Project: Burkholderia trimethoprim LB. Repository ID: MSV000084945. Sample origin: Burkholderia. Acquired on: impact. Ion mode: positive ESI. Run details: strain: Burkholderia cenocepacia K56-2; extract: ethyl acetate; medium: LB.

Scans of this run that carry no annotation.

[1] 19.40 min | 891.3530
{"mz": [117.092, 143.107, 415.143, 416.146, 499.204, 891.354], "RelativeIntensity": [0.01, 0.01, 0.10, 0.02, 0.01, 1.00]}

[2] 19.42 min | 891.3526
{"mz": [415.144, 416.146, 891.352], "RelativeIntensity": [0.07, 0.02, 1.00]}

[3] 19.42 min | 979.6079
{"mz": [206.151, 260.200, 262.214, 264.065, 276.193, 278.208, 282.075, 284.093, 293.221, 322.208, 350.139, 364.141, 365.149, 366.156, 382.152, 383.160, 394.142, 396.154, 413.160, 679.382, 977.613, 979.608], "RelativeIntensity": [0.04, 0.04, 0.05, 0.04, 0.05, 0.09, 0.05, 0.05, 0.07, 0.04, 0.05, 0.12, 0.12, 0.08, 0.05, 0.04, 0.05, 0.07, 0.03, 0.05, 0.07, 1.00]}

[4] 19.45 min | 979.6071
{"mz": [206.151, 260.199, 262.214, 266.081, 276.193, 278.208, 282.076, 284.091, 293.220, 322.209, 350.137, 364.142, 365.148, 366.158, 383.160, 394.138, 396.155, 397.160, 413.158, 679.382, 977.607, 979.606], "RelativeIntensity": [0.03, 0.04, 0.06, 0.03, 0.06, 0.06, 0.03, 0.04, 0.06, 0.03, 0.04, 0.12, 0.11, 0.09, 0.05, 0.04, 0.06, 0.04, 0.03, 0.03, 0.05, 1.00]}

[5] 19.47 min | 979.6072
{"mz": [262.214, 264.065, 276.194, 278.210, 284.092, 293.219, 322.209, 350.138, 352.152, 364.142, 365.149, 366.156, 380.161, 382.153, 383.159, 394.140, 396.154, 397.161, 413.158, 679.379, 977.612, 979.607], "RelativeIntensity": [0.07, 0.04, 0.06, 0.08, 0.05, 0.08, 0.04, 0.05, 0.05, 0.16, 0.13, 0.11, 0.04, 0.05, 0.04, 0.05, 0.09, 0.05, 0.05, 0.05, 0.05, 1.00]}

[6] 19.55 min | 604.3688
{"mz": [73.053, 86.061, 156.139, 157.146, 158.150, 185.179, 212.200, 214.182, 227.212, 244.216, 245.220, 258.230, 272.247, 274.215, 316.182, 571.377], "RelativeIntensity": [0.08, 0.06, 0.05, 0.29, 0.06, 0.06, 0.06, 0.05, 0.16, 1.00, 0.13, 0.05, 0.38, 0.12, 0.07, 0.09]}

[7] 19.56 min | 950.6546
{"mz": [240.233, 262.215, 311.153, 354.209, 366.197, 384.206, 385.208, 453.264, 454.267, 471.275, 472.277, 507.299, 576.367, 594.381, 649.422, 667.433, 668.435, 736.490, 737.491, 877.605, 878.606, 950.657], "RelativeIntensity": [0.05, 0.03, 0.08, 0.10, 0.02, 0.42, 0.06, 0.14, 0.03, 0.08, 0.02, 0.02, 0.02, 0.02, 0.03, 0.19, 0.07, 0.18, 0.07, 0.05, 0.02, 1.00]}

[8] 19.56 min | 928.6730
{"mz": [240.233, 241.237, 300.212, 318.222, 344.213, 345.216, 346.219, 362.224, 363.227, 388.214, 413.270, 414.273, 431.281, 432.288, 627.439, 628.442, 629.445], "RelativeIntensity": [0.13, 0.02, 0.02, 0.02, 0.83, 0.14, 0.01, 0.29, 0.05, 0.02, 0.05, 0.01, 0.07, 0.02, 1.00, 0.35, 0.06]}

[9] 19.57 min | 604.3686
{"mz": [73.052, 86.060, 100.076, 156.138, 157.146, 158.151, 185.178, 189.137, 201.160, 212.202, 227.212, 244.215, 245.218, 255.243, 258.230, 272.247, 274.214, 316.180, 504.227, 571.375], "RelativeIntensity": [0.06, 0.09, 0.04, 0.04, 0.34, 0.05, 0.11, 0.05, 0.04, 0.09, 0.16, 1.00, 0.15, 0.05, 0.05, 0.30, 0.11, 0.05, 0.07, 0.06]}

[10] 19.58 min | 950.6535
{"mz": [240.232, 262.214, 311.152, 354.207, 355.211, 366.193, 384.205, 385.208, 453.263, 454.266, 471.273, 472.276, 576.371, 594.378, 649.421, 667.430, 668.434, 736.487, 737.490, 877.605, 878.605, 950.655], "RelativeIntensity": [0.03, 0.02, 0.05, 0.06, 0.01, 0.02, 0.27, 0.05, 0.08, 0.02, 0.06, 0.01, 0.01, 0.01, 0.02, 0.16, 0.05, 0.16, 0.06, 0.05, 0.02, 1.00]}

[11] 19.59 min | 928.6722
{"mz": [240.232, 241.236, 282.202, 300.213, 318.223, 344.212, 345.215, 346.218, 362.223, 363.226, 388.213, 413.270, 414.273, 431.282, 432.284, 627.437, 628.439, 629.442], "RelativeIntensity": [0.13, 0.02, 0.01, 0.02, 0.02, 0.91, 0.16, 0.01, 0.34, 0.05, 0.02, 0.05, 0.01, 0.08, 0.02, 1.00, 0.34, 0.05]}

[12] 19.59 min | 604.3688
{"mz": [73.052, 86.060, 86.096, 100.075, 114.090, 142.122, 156.138, 157.146, 158.151, 185.177, 189.136, 201.161, 212.200, 227.212, 244.215, 245.218, 255.242, 272.246, 273.249, 274.212, 504.227, 505.226], "RelativeIntensity": [0.05, 0.08, 0.03, 0.03, 0.04, 0.03, 0.04, 0.34, 0.04, 0.08, 0.04, 0.04, 0.04, 0.14, 1.00, 0.15, 0.05, 0.33, 0.06, 0.09, 0.07, 0.04]}

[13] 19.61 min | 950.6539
{"mz": [240.232, 262.214, 311.152, 354.207, 356.175, 366.194, 384.206, 385.209, 412.236, 453.264, 454.266, 471.274, 594.378, 649.419, 667.431, 668.435, 695.465, 736.489, 737.493, 877.603, 878.610, 950.656], "RelativeIntensity": [0.03, 0.02, 0.05, 0.05, 0.03, 0.01, 0.20, 0.03, 0.02, 0.07, 0.01, 0.05, 0.02, 0.02, 0.12, 0.04, 0.01, 0.12, 0.04, 0.04, 0.02, 1.00]}

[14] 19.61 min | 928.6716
{"mz": [240.233, 241.237, 300.215, 316.181, 318.224, 334.193, 344.212, 345.216, 346.217, 362.223, 363.228, 372.242, 390.257, 413.270, 431.281, 599.405, 600.410, 627.437, 628.440, 629.443, 655.469, 656.476], "RelativeIntensity": [0.15, 0.03, 0.02, 0.10, 0.03, 0.03, 0.88, 0.13, 0.02, 0.35, 0.05, 0.06, 0.04, 0.06, 0.07, 0.11, 0.03, 1.00, 0.35, 0.05, 0.10, 0.03]}

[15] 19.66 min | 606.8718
{"mz": [73.052, 86.060, 100.075, 114.092, 127.112, 128.107, 142.122, 157.146, 158.150, 185.177, 189.136, 212.201, 227.211, 244.214, 245.218, 255.243, 272.245, 273.249, 274.212, 504.225, 505.226, 506.225], "RelativeIntensity": [0.04, 0.10, 0.05, 0.04, 0.05, 0.04, 0.05, 0.36, 0.06, 0.06, 0.04, 0.04, 0.12, 1.00, 0.26, 0.05, 0.29, 0.06, 0.09, 0.05, 0.05, 0.05]}

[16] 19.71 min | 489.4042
{"mz": [81.033, 123.092, 489.404], "RelativeIntensity": [0.86, 0.20, 1.00]}

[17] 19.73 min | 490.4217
{"mz": [81.034, 490.423], "RelativeIntensity": [0.12, 1.00]}

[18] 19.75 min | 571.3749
{"mz": [127.112, 144.138, 156.139, 212.201, 213.204, 222.128, 254.170, 272.180, 290.193, 296.193, 316.182, 317.184, 334.192, 335.193, 385.239, 403.249, 571.376], "RelativeIntensity": [0.03, 0.05, 0.04, 0.32, 0.04, 0.06, 0.05, 0.05, 0.05, 0.10, 0.76, 0.10, 0.34, 0.07, 0.07, 0.10, 1.00]}

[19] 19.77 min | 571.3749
{"mz": [127.111, 186.107, 204.117, 212.200, 213.203, 222.128, 254.169, 272.180, 290.191, 296.194, 316.181, 317.184, 334.191, 385.238, 403.250, 571.374], "RelativeIntensity": [0.05, 0.05, 0.06, 0.32, 0.08, 0.07, 0.08, 0.08, 0.08, 0.12, 0.88, 0.13, 0.39, 0.05, 0.14, 1.00]}

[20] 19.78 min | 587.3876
{"mz": [186.105, 212.200, 213.205, 254.169, 316.181, 317.183, 334.192, 385.239, 403.248, 571.374, 572.378], "RelativeIntensity": [0.05, 0.32, 0.07, 0.06, 0.93, 0.15, 0.41, 0.06, 0.09, 1.00, 0.31]}

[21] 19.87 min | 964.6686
{"mz": [240.231, 262.214, 311.152, 354.208, 384.205, 398.221, 667.434, 681.445, 682.446, 750.502, 751.506, 964.672], "RelativeIntensity": [0.02, 0.02, 0.05, 0.04, 0.17, 0.05, 0.04, 0.09, 0.03, 0.12, 0.05, 1.00]}

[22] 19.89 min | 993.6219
{"mz": [206.151, 260.197, 262.213, 264.066, 266.081, 276.194, 278.209, 284.093, 293.221, 364.141, 365.151, 366.157, 379.162, 380.169, 382.151, 383.160, 394.138, 396.158, 397.167, 693.398, 991.628, 993.624], "RelativeIntensity": [0.04, 0.04, 0.06, 0.04, 0.04, 0.04, 0.07, 0.06, 0.06, 0.12, 0.11, 0.09, 0.05, 0.04, 0.04, 0.04, 0.04, 0.07, 0.05, 0.04, 0.07, 1.00]}

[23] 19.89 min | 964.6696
{"mz": [384.204, 398.219, 681.444, 750.500, 751.505, 891.613, 964.670], "RelativeIntensity": [0.14, 0.07, 0.07, 0.10, 0.06, 0.05, 1.00]}

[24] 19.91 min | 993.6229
{"mz": [206.152, 262.216, 276.194, 278.210, 284.092, 292.225, 293.220, 364.144, 365.150, 366.157, 378.159, 379.164, 380.169, 382.152, 383.163, 394.143, 396.156, 397.169, 410.173, 693.397, 991.629, 993.625], "RelativeIntensity": [0.05, 0.04, 0.08, 0.07, 0.07, 0.05, 0.07, 0.13, 0.12, 0.13, 0.05, 0.06, 0.09, 0.04, 0.05, 0.05, 0.09, 0.05, 0.05, 0.05, 0.05, 1.00]}

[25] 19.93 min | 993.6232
{"mz": [206.153, 264.066, 266.080, 274.215, 276.194, 278.210, 282.078, 284.093, 292.225, 293.221, 364.142, 365.151, 366.159, 378.158, 379.167, 394.141, 396.156, 991.632, 993.626], "RelativeIntensity": [0.03, 0.06, 0.03, 0.03, 0.05, 0.06, 0.03, 0.03, 0.03, 0.05, 0.08, 0.10, 0.08, 0.06, 0.04, 0.04, 0.05, 0.04, 1.00]}

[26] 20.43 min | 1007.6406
{"mz": [276.193, 278.209, 284.092, 293.220, 364.142, 365.149, 366.158, 396.156, 1007.641], "RelativeIntensity": [0.05, 0.07, 0.04, 0.05, 0.09, 0.09, 0.06, 0.06, 1.00]}

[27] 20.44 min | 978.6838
{"mz": [221.085, 354.208, 384.205, 385.206, 412.235, 471.273, 667.429, 695.461, 736.489, 764.520, 765.516, 905.630, 978.686], "RelativeIntensity": [0.03, 0.02, 0.13, 0.03, 0.05, 0.04, 0.04, 0.07, 0.04, 0.07, 0.04, 0.05, 1.00]}

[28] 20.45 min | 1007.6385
{"mz": [262.216, 276.194, 278.209, 293.219, 350.140, 364.141, 365.150, 366.155, 380.159, 396.157, 1005.636, 1007.638], "RelativeIntensity": [0.05, 0.04, 0.06, 0.05, 0.04, 0.09, 0.08, 0.07, 0.03, 0.05, 0.05, 1.00]}

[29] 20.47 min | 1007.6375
{"mz": [262.214, 276.193, 278.207, 284.093, 293.219, 304.224, 322.212, 350.139, 364.143, 365.150, 366.157, 380.158, 382.152, 383.159, 392.173, 394.141, 394.186, 396.154, 413.158, 707.415, 1005.640, 1007.638], "RelativeIntensity": [0.04, 0.07, 0.07, 0.04, 0.06, 0.04, 0.04, 0.05, 0.10, 0.12, 0.08, 0.04, 0.04, 0.04, 0.05, 0.05, 0.05, 0.08, 0.04, 0.05, 0.04, 1.00]}

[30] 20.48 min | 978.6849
{"mz": [384.204, 667.433, 695.457, 976.722, 978.683], "RelativeIntensity": [0.13, 0.05, 0.09, 0.06, 1.00]}

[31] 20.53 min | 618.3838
{"mz": [73.051, 86.060, 100.076, 114.092, 142.123, 157.146, 158.149, 185.178, 186.183, 227.212, 244.215, 245.218, 255.244, 272.246, 273.252, 274.213, 302.242, 504.226], "RelativeIntensity": [0.08, 0.12, 0.08, 0.05, 0.09, 0.30, 0.05, 0.23, 0.05, 0.12, 1.00, 0.13, 0.15, 0.87, 0.12, 0.10, 0.06, 0.07]}

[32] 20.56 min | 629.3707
{"mz": [568.362, 598.364, 627.437, 629.372], "RelativeIntensity": [0.07, 0.09, 0.04, 1.00]}

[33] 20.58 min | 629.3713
{"mz": [568.364, 598.362, 599.361, 629.372], "RelativeIntensity": [0.06, 0.09, 0.03, 1.00]}

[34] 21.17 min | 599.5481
{"mz": [240.232, 296.193, 324.224, 344.211, 599.546], "RelativeIntensity": [0.05, 0.09, 0.09, 0.06, 1.00]}

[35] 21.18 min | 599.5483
{"mz": [212.199, 223.143, 251.172, 296.196, 316.181, 324.225, 344.210, 599.548], "RelativeIntensity": [0.04, 0.04, 0.04, 0.06, 0.05, 0.05, 0.04, 1.00]}

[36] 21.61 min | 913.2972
{"mz": [85.064, 143.106, 170.110, 201.147, 911.308, 911.645, 913.295], "RelativeIntensity": [0.03, 0.07, 0.05, 0.04, 0.12, 0.16, 1.00]}

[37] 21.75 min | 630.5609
{"mz": [598.357, 628.363, 630.561], "RelativeIntensity": [0.07, 0.08, 1.00]}

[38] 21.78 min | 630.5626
{"mz": [568.361, 628.360, 630.561], "RelativeIntensity": [0.07, 0.10, 1.00]}

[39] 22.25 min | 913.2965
{"mz": [85.064, 143.106, 170.113, 199.132, 911.312, 911.647, 913.297], "RelativeIntensity": [0.08, 0.06, 0.04, 0.06, 0.12, 0.24, 1.00]}

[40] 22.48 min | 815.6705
{"mz": [265.178, 293.207, 815.671], "RelativeIntensity": [0.22, 0.05, 1.00]}

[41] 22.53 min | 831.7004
{"mz": [123.056, 265.178, 295.227, 575.467, 829.691, 831.706], "RelativeIntensity": [0.05, 0.05, 0.09, 0.09, 0.36, 1.00]}
